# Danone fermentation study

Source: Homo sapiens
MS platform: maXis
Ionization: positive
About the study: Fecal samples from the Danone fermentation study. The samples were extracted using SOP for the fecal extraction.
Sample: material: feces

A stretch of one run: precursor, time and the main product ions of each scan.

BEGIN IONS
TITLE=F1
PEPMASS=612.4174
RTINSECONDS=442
186.1153 4
200.9435 4
203.0175 4
227.9331 5
337.1045 4
386.1673 4
393.2225 5
426.3235 4
477.3418 5
510.8227 6
554.7408 4
571.3193 6
576.3394 4
609.3361 12
609.4106 5
609.9123 6
610.3444 6
612.4156 100
END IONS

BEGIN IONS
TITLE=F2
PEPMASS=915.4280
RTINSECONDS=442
179.0696 6
229.9219 6
247.9332 9
259.0336 10
299.9266 5
315.1016 15
319.9324 7
454.9363 4
499.2526 4
527.2375 9
565.9655 8
601.3118 100
602.3188 31
603.3262 5
677.9748 23
789.9908 27
911.6345 5
912.6187 5
END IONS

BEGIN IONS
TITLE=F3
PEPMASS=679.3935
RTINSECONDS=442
101.0709 89
152.9970 7
275.0668 8
317.2058 8
324.8083 8
337.1010 89
338.1102 8
339.1181 8
347.2219 8
365.1325 100
366.1425 47
404.9327 7
579.3269 16
580.3318 15
675.8958 10
677.3605 17
677.4127 11
677.4788 9
END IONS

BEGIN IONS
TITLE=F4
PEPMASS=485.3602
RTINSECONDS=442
90.9758 2
93.0706 1
118.8423 3
133.0909 2
136.0879 2
142.9368 2
157.0914 2
173.1353 3
364.8426 2
455.0152 2
467.3609 3
468.2138 3
469.3015 2
480.7993 2
482.2787 4
483.2905 2
483.3790 13
485.3576 100
END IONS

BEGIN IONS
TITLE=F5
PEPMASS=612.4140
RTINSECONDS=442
99.0793 8
117.0919 4
147.0306 3
154.1403 3
173.1356 5
175.1297 5
200.9543 5
278.1250 3
303.2080 4
313.1955 4
430.3910 4
444.7592 5
480.2661 4
582.3986 4
609.2996 5
609.3734 11
610.5722 3
612.4154 100
END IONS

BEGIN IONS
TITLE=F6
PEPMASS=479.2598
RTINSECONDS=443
90.9749 10
140.0618 6
177.1181 12
197.1144 6
226.9522 11
240.1169 9
267.1102 6
338.1049 7
345.2510 8
386.3247 8
401.3417 8
423.2013 11
424.1992 6
425.2213 9
459.3339 11
476.3850 7
477.3198 8
479.2652 100
END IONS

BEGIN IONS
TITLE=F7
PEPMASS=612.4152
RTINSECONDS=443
81.0314 2
117.0921 6
158.9604 3
175.1300 2
186.1302 5
186.9126 2
215.1490 2
244.1639 4
331.7313 2
337.1026 3
561.9985 2
608.8787 2
609.3139 2
609.3666 3
609.9451 2
610.3422 3
610.6201 3
612.4156 100
END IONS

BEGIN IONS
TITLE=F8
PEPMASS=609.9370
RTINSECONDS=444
117.0944 71
157.1048 47
158.9659 59
175.1272 100
183.2061 36
204.0588 42
273.2028 71
304.8259 41
349.1514 59
389.2402 36
393.3723 58
430.3796 54
529.7526 41
601.4082 96
605.6185 49
607.4242 82
608.3800 94
609.9434 100
END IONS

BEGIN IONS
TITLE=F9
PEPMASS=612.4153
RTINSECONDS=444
117.0893 1
175.1347 3
185.0439 2
186.1226 2
215.1495 3
233.1743 1
244.1684 1
279.2118 1
302.2029 2
544.0122 1
601.4299 2
609.3395 3
609.4184 3
609.8409 1
609.9326 2
610.2114 1
610.3177 2
612.4145 100
END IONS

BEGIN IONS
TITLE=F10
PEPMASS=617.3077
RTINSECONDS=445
126.1117 4
164.9309 5
174.1406 4
179.0665 9
216.9215 3
269.1392 10
315.0996 5
389.1604 5
544.2369 4
561.2500 9
583.8234 4
613.4285 5
613.9251 15
614.4285 17
615.3483 4
615.4249 7
615.4619 5
617.3061 100
END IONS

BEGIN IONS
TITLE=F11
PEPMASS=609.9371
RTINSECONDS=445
89.0266 27
101.0613 24
117.0918 100
175.1303 37
186.1205 27
200.9489 44
215.1516 31
244.1374 24
337.1020 29
447.2946 22
487.3218 22
505.3312 45
562.8644 32
607.3711 52
607.4191 32
608.2969 24
608.3444 50
608.3857 47
END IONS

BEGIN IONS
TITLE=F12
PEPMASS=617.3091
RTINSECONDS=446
87.0424 3
89.0582 5
207.1045 4
269.1329 4
315.1008 11
337.0973 7
389.1593 6
410.8437 5
459.3574 4
543.2320 4
561.2267 5
613.3359 3
613.4214 9
613.9192 18
614.4174 10
614.9089 6
615.3962 8
617.3084 100
END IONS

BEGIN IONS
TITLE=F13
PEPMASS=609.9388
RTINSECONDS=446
81.0320 28
85.1031 23
101.0949 34
157.1015 23
175.1280 30
186.1233 34
209.0540 46
215.1424 35
337.1133 50
487.3080 29
575.3346 42
598.3770 24
601.9175 61
602.4202 24
607.4137 50
608.3723 100
608.4125 43
609.9365 28
END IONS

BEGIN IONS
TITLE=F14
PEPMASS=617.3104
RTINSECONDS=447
129.0164 6
142.9458 5
177.0253 7
259.0341 7
315.1031 10
329.1296 6
389.1690 7
390.1684 8
401.2884 8
487.1745 5
488.1736 5
613.4207 20
613.8933 8
613.9276 16
614.4261 27
615.3323 7
615.4315 12
617.3060 100
END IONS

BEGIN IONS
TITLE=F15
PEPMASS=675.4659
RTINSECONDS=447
183.2127 7
184.0739 10
192.1016 8
227.9532 7
243.1023 8
261.9543 7
337.1032 58
365.1383 59
366.1340 17
456.3038 7
529.3343 8
605.6198 10
642.3975 9
671.8885 8
672.4476 18
673.4402 24
673.5063 19
675.4698 100
END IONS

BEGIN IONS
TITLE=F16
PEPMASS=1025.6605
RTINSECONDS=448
107.0681 2
128.9480 2
162.9072 3
213.1069 2
301.2110 2
365.1448 3
392.0061 3
483.8661 2
526.2914 2
631.3992 3
727.4237 2
790.4701 3
979.6624 5
1021.7177 9
1022.7214 3
1023.6070 3
1023.6801 2
1025.6646 100
END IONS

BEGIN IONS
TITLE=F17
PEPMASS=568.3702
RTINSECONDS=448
87.0430 19
226.9499 13
309.1102 10
345.2455 7
362.8264 7
403.2855 7
411.2831 10
445.2403 8
505.3300 7
531.8175 14
545.3765 8
547.3448 8
560.9713 9
565.3287 12
565.3882 8
566.3323 11
566.4062 7
568.3721 100
END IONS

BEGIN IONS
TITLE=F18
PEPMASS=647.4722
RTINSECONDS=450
135.1189 3
153.0963 3
216.9176 2
221.1164 3
227.1279 2
281.2545 4
293.2044 2
337.1044 54
337.1400 3
338.1031 3
349.0960 2
357.0961 2
362.9210 2
546.2904 2
611.4026 2
622.4227 3
645.3483 3
647.4719 100
END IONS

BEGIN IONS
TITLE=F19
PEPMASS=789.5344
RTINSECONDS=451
164.9298 2
310.3067 2
337.1077 4
365.1328 2
389.1729 2
449.1478 3
477.3462 3
505.3006 2
507.2647 2
528.1166 2
551.2686 2
703.2311 2
785.5096 3
786.5820 3
787.0584 2
787.4368 2
787.5229 4
789.5386 100
END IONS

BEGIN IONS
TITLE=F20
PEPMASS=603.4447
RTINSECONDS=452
115.0679 4
117.0914 5
156.0970 7
159.9977 4
185.1144 9
231.1584 4
307.1585 6
365.1337 6
443.1761 5
499.2345 7
527.2443 5
528.2498 5
597.3648 5
600.3646 5
600.4478 4
601.3129 13
601.4146 7
603.4468 100
END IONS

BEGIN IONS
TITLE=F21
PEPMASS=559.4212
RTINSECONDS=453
128.9508 3
156.0775 4
159.1066 5
225.0440 3
226.9494 3
298.9481 3
301.2112 3
352.9146 3
375.1093 3
402.2015 3
481.2744 3
497.3858 3
519.3091 7
532.9128 3
553.3449 3
557.3428 4
557.9020 4
559.4192 100
END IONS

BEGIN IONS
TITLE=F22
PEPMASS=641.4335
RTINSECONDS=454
117.0901 5
124.9346 2
151.0128 3
153.1295 3
175.0396 3
186.1212 2
262.1003 3
325.1936 14
326.2090 5
337.1032 15
405.2046 2
504.9144 2
541.4062 2
621.4246 3
638.9443 4
639.3101 3
639.4456 4
641.4342 100
END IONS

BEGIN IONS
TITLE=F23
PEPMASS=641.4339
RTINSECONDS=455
81.0357 3
117.0902 5
142.0983 2
175.1314 3
215.1448 2
244.1628 3
284.2709 2
302.8839 2
325.2010 11
337.0967 6
338.1089 3
431.2902 2
579.7649 2
638.9478 4
639.3279 2
639.3835 2
639.4568 3
641.4370 100
END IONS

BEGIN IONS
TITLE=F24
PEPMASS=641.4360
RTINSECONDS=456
81.0316 1
117.0906 4
175.1327 1
186.1265 1
273.1562 1
325.1935 5
326.1937 2
337.1058 4
338.1118 1
505.3484 1
574.4976 1
605.4159 1
638.3622 2
638.8745 1
638.9541 2
639.4006 1
639.4556 2
641.4370 100
END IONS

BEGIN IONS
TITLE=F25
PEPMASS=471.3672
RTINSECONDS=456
80.9417 2
83.0526 3
127.0725 2
131.0814 2
135.1185 2
163.1491 2
192.9882 3
211.1355 3
252.0519 3
325.2193 2
363.2236 3
439.3626 2
452.3798 2
455.2906 2
468.4757 2
469.3083 2
469.3610 2
471.3665 100
END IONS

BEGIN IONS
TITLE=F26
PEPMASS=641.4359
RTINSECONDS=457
117.0897 4
175.1314 1
186.1239 3
215.1436 2
226.9443 1
244.1675 2
273.1922 2
283.2792 2
291.2189 1
302.2080 2
325.2053 3
326.2007 2
337.1063 9
447.3074 1
630.4432 2
638.9645 3
639.4649 2
641.4351 100
END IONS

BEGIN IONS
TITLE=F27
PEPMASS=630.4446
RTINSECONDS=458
81.0317 18
117.0905 87
157.0911 15
175.1348 20
186.1240 100
215.1431 32
233.1753 32
244.1430 21
244.1704 16
291.2051 17
313.2003 19
327.2213 26
369.7796 16
447.3007 16
448.2977 15
619.3951 23
627.4007 19
627.4448 15
END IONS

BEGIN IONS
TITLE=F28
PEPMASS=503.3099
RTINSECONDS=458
140.9708 7
186.9796 5
249.1819 5
271.1058 9
297.1215 5
313.2755 7
329.1840 7
370.2488 5
373.1748 35
412.4381 5
429.1931 6
429.2294 15
461.1601 5
465.3155 6
483.3618 6
497.9647 6
501.3370 10
503.3123 100
END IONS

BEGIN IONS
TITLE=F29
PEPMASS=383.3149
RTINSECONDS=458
111.0809 4
128.9751 3
164.9305 5
195.0130 3
199.0232 4
203.0198 4
265.2606 4
285.1193 4
303.3075 3
337.1622 5
338.0300 5
338.3435 22
339.3438 16
380.9649 3
381.0981 5
381.1307 3
381.3036 7
383.3147 100
END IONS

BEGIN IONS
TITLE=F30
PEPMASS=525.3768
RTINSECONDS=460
89.0606 3
111.1174 2
151.0763 2
151.1056 2
185.1577 3
197.1343 3
204.0153 3
204.9161 2
235.0648 2
286.2154 2
372.2421 2
395.2268 4
418.2482 2
505.3424 2
522.6065 3
523.3498 14
523.6142 3
525.3794 100
END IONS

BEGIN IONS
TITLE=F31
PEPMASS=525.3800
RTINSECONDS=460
80.9477 4
133.1022 5
151.0667 5
211.0867 6
223.0988 5
251.0509 8
269.0600 4
307.2230 5
308.2241 4
313.2749 5
359.1812 6
381.1998 4
464.3026 5
522.4105 4
522.6134 4
523.3605 85
523.6187 8
525.3759 100
END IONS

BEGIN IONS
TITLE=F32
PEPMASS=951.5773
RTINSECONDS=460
125.9941 5
163.0795 5
167.1079 4
204.0909 4
216.9298 5
236.1102 4
357.2614 4
360.8320 4
445.3191 7
459.2401 7
489.3569 5
533.3695 13
554.3588 4
856.8871 5
947.6478 5
948.2234 4
949.6564 6
951.5771 100
END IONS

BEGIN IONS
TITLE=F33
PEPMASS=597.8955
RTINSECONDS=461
135.0022 7
161.1151 9
164.1565 9
222.1593 8
321.9698 8
394.8814 8
489.3640 8
507.3315 9
561.2615 12
562.3207 8
574.8555 8
594.9054 8
595.3140 9
595.3796 21
595.5516 28
596.3119 11
596.3919 11
597.8891 100
END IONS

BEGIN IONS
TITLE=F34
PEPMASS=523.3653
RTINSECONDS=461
143.0267 13
186.9171 27
186.9889 11
221.1411 23
269.1160 12
298.3409 12
401.2912 17
450.2710 16
465.3275 11
471.3358 19
481.3940 14
483.3391 16
483.3646 17
484.3501 16
520.3316 24
520.8241 100
521.2911 14
521.3287 31
END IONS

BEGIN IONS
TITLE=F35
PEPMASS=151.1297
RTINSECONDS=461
134.0969 12
135.1041 94
136.1077 12
151.1309 100
END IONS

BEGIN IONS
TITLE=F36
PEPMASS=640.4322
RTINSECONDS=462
81.0324 5
99.1152 5
186.1230 6
222.9759 6
283.2560 8
310.2035 5
325.1956 15
337.1000 25
339.1062 6
389.1853 5
406.9061 5
447.1133 6
447.2957 6
465.3743 5
630.4483 9
630.9594 5
637.3824 5
640.4324 100
END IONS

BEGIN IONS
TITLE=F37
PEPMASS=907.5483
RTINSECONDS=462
91.0574 4
135.0062 4
165.1294 4
226.9518 8
242.9447 5
252.8563 4
255.2103 4
337.1028 5
354.8439 4
402.3018 4
466.3387 4
521.3091 4
605.4354 4
770.8428 5
875.3927 4
903.6010 5
905.5943 8
907.5494 100
END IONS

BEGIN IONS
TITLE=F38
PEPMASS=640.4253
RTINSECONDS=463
142.9440 5
157.1205 5
175.1295 4
181.0990 5
233.1854 4
255.2339 4
325.2019 21
326.1985 5
337.1053 19
338.1176 4
357.2450 5
482.1591 4
505.3502 6
575.8188 4
594.8296 5
625.2377 6
637.3740 9
640.4272 100
END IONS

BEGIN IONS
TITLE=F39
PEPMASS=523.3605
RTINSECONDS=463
80.9432 7
82.0242 10
83.0836 7
130.0636 7
142.0266 7
142.9512 10
181.1230 11
381.3015 20
405.2301 9
465.3206 9
520.3225 12
520.3809 9
520.8273 8
521.2327 8
521.2690 11
521.2994 20
521.3483 16
523.3564 100
END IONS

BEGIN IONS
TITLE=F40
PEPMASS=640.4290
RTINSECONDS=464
81.0322 5
99.0630 4
185.1177 8
186.9068 4
193.1178 3
199.1328 3
302.2098 5
325.1971 18
327.0446 4
337.1015 7
513.3516 3
589.0468 6
635.3965 5
637.4332 10
637.9626 5
638.4547 7
638.4966 7
640.4281 100
END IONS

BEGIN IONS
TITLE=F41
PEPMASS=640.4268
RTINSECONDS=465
115.0774 7
214.1399 4
300.0968 4
325.1129 4
325.1995 34
337.1001 5
399.2994 4
433.2370 4
572.4296 5
576.3788 5
624.9716 4
637.3638 4
637.4018 8
637.8893 8
638.4097 4
638.4390 6
638.6192 5
640.4294 100
END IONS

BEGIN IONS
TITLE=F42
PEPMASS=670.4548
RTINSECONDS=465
101.0851 4
117.0956 5
173.1190 4
226.9467 6
309.0073 4
325.1933 10
337.1103 4
365.1368 11
366.1312 5
433.3064 4
621.4106 6
659.4884 4
667.4470 7
667.5054 13
667.5490 4
667.9955 6
668.4857 8
670.4567 100
END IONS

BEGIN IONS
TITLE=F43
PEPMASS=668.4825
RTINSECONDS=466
81.0312 59
90.9734 50
157.1132 50
170.1115 52
175.1345 89
181.1903 52
192.9232 64
200.9496 88
226.9453 64
244.1641 50
311.2809 61
365.1343 64
393.1395 68
552.3046 64
665.3677 100
665.4238 96
666.0929 66
668.4808 75
END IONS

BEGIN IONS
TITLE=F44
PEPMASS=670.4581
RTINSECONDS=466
117.0905 4
175.1316 2
215.1440 2
227.1989 2
233.1792 3
244.1669 4
273.1940 4
294.9398 1
337.0494 1
345.2353 1
365.1313 4
572.3687 1
584.0255 1
649.0858 1
667.9871 4
668.4760 5
668.5747 1
670.4577 100
END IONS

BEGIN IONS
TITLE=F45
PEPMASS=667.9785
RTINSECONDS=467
90.9766 28
117.0927 21
186.1237 29
191.0297 24
215.1446 35
226.9562 32
244.1679 100
365.1324 48
366.1441 33
402.2873 23
429.2804 21
487.3336 32
625.3277 22
633.8926 20
654.7396 21
665.4538 42
666.4451 35
667.9719 43
END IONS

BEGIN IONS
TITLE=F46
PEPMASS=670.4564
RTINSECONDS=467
81.0321 3
91.9792 1
117.0906 3
157.1187 2
175.1331 3
176.1357 2
187.1293 1
273.1882 2
325.1945 3
365.1342 4
389.2725 2
447.2901 2
659.4582 2
659.9575 2
667.4733 3
668.3632 1
668.4797 5
670.4572 100
END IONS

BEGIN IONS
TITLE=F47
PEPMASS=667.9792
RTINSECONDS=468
117.0902 77
135.1141 34
175.1384 63
186.1261 39
215.1496 31
234.1794 29
244.1695 100
302.7129 33
311.2952 29
331.2430 35
337.1077 37
358.2668 27
365.1416 36
390.2533 30
664.9369 40
665.3874 32
665.4440 59
666.4290 32
END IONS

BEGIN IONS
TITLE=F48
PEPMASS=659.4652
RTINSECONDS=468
81.0299 19
82.0348 10
115.0726 11
117.0905 100
157.1082 12
175.1304 34
186.1225 36
215.1468 26
233.1747 24
234.1801 10
244.1669 37
273.1873 38
389.2538 13
505.3388 9
506.3491 10
655.9160 9
657.4329 10
657.4837 19
END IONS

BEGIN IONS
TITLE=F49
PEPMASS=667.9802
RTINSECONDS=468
117.0921 100
175.1316 74
176.1382 32
215.1447 93
233.1734 51
273.1830 46
291.2206 35
302.2053 24
311.2953 39
337.1070 38
365.1473 36
366.1336 32
447.2861 25
597.4122 52
659.4777 28
659.9679 42
665.4517 59
667.9777 67
END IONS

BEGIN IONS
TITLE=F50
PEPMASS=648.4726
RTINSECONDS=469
101.0942 3
115.0735 6
117.0916 12
166.1304 4
175.1310 15
202.9932 4
204.1576 7
233.1713 15
279.2001 3
299.1799 3
337.1034 100
338.0688 6
338.1111 17
339.1223 4
365.9834 3
367.2945 3
571.3203 3
645.4879 5
END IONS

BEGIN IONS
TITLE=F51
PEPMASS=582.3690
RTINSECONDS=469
81.0313 3
87.0448 10
200.1199 4
241.0992 2
258.1061 2
279.0623 2
289.0817 3
325.2000 3
527.2776 2
540.4142 2
554.5027 2
559.3594 2
573.4047 2
579.3788 4
579.9037 3
580.0088 2
580.4127 5
582.3682 100
END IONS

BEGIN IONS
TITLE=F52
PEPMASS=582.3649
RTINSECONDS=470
87.0435 12
200.1163 3
227.2599 3
229.1179 3
271.1597 3
278.8144 3
305.1759 2
344.9708 3
536.8350 3
559.3727 8
575.8746 3
579.4442 4
579.8431 3
579.8928 15
580.3595 2
580.3981 5
580.6878 3
582.3702 100
END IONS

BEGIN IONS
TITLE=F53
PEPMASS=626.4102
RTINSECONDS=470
85.1015 3
159.1392 4
183.0234 4
229.1406 6
238.9258 4
325.2024 8
347.1884 3
353.9083 4
404.2663 4
415.2876 4
422.8820 5
604.4178 4
621.4330 5
623.0404 4
623.4330 4
623.5051 6
623.9284 6
626.4187 100
END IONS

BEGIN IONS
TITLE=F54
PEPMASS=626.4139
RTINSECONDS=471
101.0718 10
158.9675 20
186.1188 10
216.9271 14
226.9512 28
229.1455 9
325.1992 15
337.1013 17
546.0106 10
585.3964 11
589.3297 10
603.8960 9
622.6829 13
623.1790 17
623.3953 12
623.4443 21
623.9494 10
626.4127 100
END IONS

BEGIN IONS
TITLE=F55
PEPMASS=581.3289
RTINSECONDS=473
87.0429 28
120.9894 15
177.0028 20
204.0892 16
211.2104 19
256.1236 15
286.8068 17
309.2170 28
443.3226 18
458.8716 16
505.2896 17
530.3486 24
543.2067 17
559.8606 17
575.4006 27
579.4032 27
579.8260 22
581.3217 100
END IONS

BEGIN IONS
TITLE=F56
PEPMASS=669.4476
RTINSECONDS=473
117.0913 7
158.9640 10
215.1391 12
243.1249 11
244.1600 7
272.1899 7
331.2454 8
365.1389 13
407.2041 23
443.2888 8
447.3037 9
505.3169 8
649.4564 7
659.4731 11
666.9685 7
667.4352 7
667.4828 14
669.4481 100
END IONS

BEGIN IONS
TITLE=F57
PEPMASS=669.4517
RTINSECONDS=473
126.0561 4
226.9517 8
244.1640 4
278.9902 7
312.2967 8
360.2430 6
407.2057 9
408.2111 4
505.3479 5
588.6335 4
659.9360 4
661.4548 4
664.4062 4
667.0839 4
667.3835 6
667.4631 15
667.5090 9
669.4444 100
END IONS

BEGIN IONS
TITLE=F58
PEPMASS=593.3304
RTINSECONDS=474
140.9728 8
158.9650 7
187.0933 7
210.1174 7
249.1595 10
257.0238 7
311.2769 7
317.2477 8
326.8160 7
519.2571 9
523.3364 7
537.2647 13
537.3170 8
590.3162 7
590.4325 10
591.3984 16
591.4549 10
593.3337 100
END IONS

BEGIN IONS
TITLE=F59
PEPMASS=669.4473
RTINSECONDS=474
81.0310 3
186.1294 5
214.1311 3
215.1438 4
226.9479 4
272.1773 3
273.1869 4
273.6971 4
365.1314 6
407.2021 7
666.4244 3
666.5173 4
666.7568 3
666.9758 11
667.3713 3
667.4644 5
667.4954 5
669.4519 100
END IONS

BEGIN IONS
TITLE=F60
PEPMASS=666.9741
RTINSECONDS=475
90.9505 27
115.0764 50
157.1238 23
188.1924 28
188.9970 26
240.1855 32
244.1664 47
273.1732 24
325.1763 31
325.1973 36
337.8980 27
365.1361 24
659.7589 27
663.4305 42
664.4526 69
664.4960 34
665.3565 24
665.4443 100
END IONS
